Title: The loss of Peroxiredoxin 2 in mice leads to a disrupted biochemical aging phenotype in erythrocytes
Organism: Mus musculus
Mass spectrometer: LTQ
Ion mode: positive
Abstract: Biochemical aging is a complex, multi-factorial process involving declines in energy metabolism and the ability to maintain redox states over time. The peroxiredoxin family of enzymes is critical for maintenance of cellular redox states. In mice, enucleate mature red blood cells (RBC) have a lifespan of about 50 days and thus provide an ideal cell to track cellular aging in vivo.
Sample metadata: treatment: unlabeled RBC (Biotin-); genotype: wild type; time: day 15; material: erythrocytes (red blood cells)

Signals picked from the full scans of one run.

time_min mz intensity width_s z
4.13 292.2 1.2e4 8 -
4.13 414.2 8.3e3 4 -
4.13 446.1 6.8e3 5 -
4.14 463.0 7.3e3 2 -
4.14 382.7 6.4e3 3 -
4.15 410.4 2.8e4 4 -
4.15 621.3 1.6e4 3 1
4.15 628.4 1.1e4 2 -
4.15 619.9 6.8e3 3 -
4.16 326.2 1.6e4 8 -
4.16 122.2 8.0e3 28 -
4.16 361.3 7.0e3 3 -
4.16 362.1 6.9e3 7 -
4.18 255.1 3.0e4 3 -
4.18 253.2 2.3e4 2 -
4.18 605.3 8.1e3 2 -
4.18 226.1 2.0e4 2 -
4.18 405.3 1.5e4 2 -
4.18 404.3 1.0e4 2 -
4.18 340.3 7.7e3 3 -
4.19 194.3 5.6e4 4 -
4.19 650.2 1.3e4 4 -
4.19 390.1 4.2e4 2 -
4.19 315.1 2.2e4 3 -
4.19 389.2 2.0e4 2 -
4.19 412.4 1.6e4 2 -
4.19 403.3 9.8e3 2 -
4.19 339.2 8.8e3 2 -
4.19 501.9 8.4e3 2 -
4.20 381.2 7.1e3 4 -
4.21 672.6 3.0e4 2 -
4.21 442.2 7.8e3 4 -
4.21 108.1 7.5e3 2 -
4.21 473.9 7.5e3 3 -
4.21 665.8 7.3e3 2 -
4.21 459.9 7.2e3 4 -
4.21 428.1 6.9e3 4 -
4.21 496.1 6.5e3 3 -
4.21 835.5 6.4e3 2 -
4.21 593.0 4.6e4 2 1
4.21 373.0 2.9e4 2 1
4.21 671.3 2.2e4 3 -
4.21 392.1 1.9e4 2 -
4.21 429.3 9.1e3 3 1
4.21 363.2 6.9e3 5 -
4.21 457.4 6.9e3 4 -
4.21 540.3 6.8e3 5 -
4.22 670.7 2.1e4 2 -
4.22 425.3 1.4e4 3 -
4.22 375.1 1.1e4 3 -
4.22 447.3 7.1e3 4 -
4.22 406.2 6.9e3 2 -
4.22 424.2 6.6e3 6 -
4.23 353.3 7.3e3 3 -
4.23 413.4 9.7e3 5 -
4.23 415.2 8.2e3 4 -
4.23 120.1 7.3e3 7 -
4.24 469.0 1.3e4 2 1
4.26 946.1 1.1e4 5 -
4.26 393.3 1.0e4 7 -
4.26 411.8 2.8e4 7 -
4.26 483.8 1.4e4 2 -
4.26 688.3 1.3e4 3 1
4.26 479.1 7.8e3 2 -
4.26 441.4 7.3e3 3 -
4.26 321.1 7.1e3 4 -
4.27 174.2 4.0e4 35 -
4.27 233.3 1.9e4 5 -
4.28 157.2 3.7e4 43 -
4.28 347.1 1.1e4 5 -
4.28 521.1 1.0e4 3 -
4.28 437.1 6.5e3 3 -
4.28 832.3 6.5e3 3 -
4.28 390.1 3.3e4 2 -
4.28 372.2 1.8e4 3 -
4.28 355.1 1.6e4 2 -
4.28 389.3 1.5e4 2 -
4.28 294.2 1.5e4 6 -
4.28 388.3 1.2e4 5 -
4.28 357.2 9.1e3 3 -
4.29 450.0 1.5e4 3 -
4.29 336.3 1.3e4 11 -
4.29 498.3 9.3e3 3 -
4.30 356.1 8.9e3 5 -
4.30 678.2 1.3e4 2 -
4.30 375.0 9.2e3 5 -
4.31 453.4 1.3e4 5 -
4.31 508.4 1.0e4 2 -
4.31 321.4 9.2e3 2 -
4.31 353.3 8.8e3 13 -
4.32 416.2 1.0e4 4 -
4.32 393.1 8.7e3 5 -
4.32 361.3 8.2e3 8 -
4.33 423.1 9.5e3 2 -
4.33 422.1 9.4e3 3 -
4.33 405.2 8.4e3 4 -
4.33 523.1 1.6e4 2 -
4.33 337.0 1.0e4 6 -
4.33 421.1 7.3e3 9 -
4.34 413.2 1.8e4 3 -
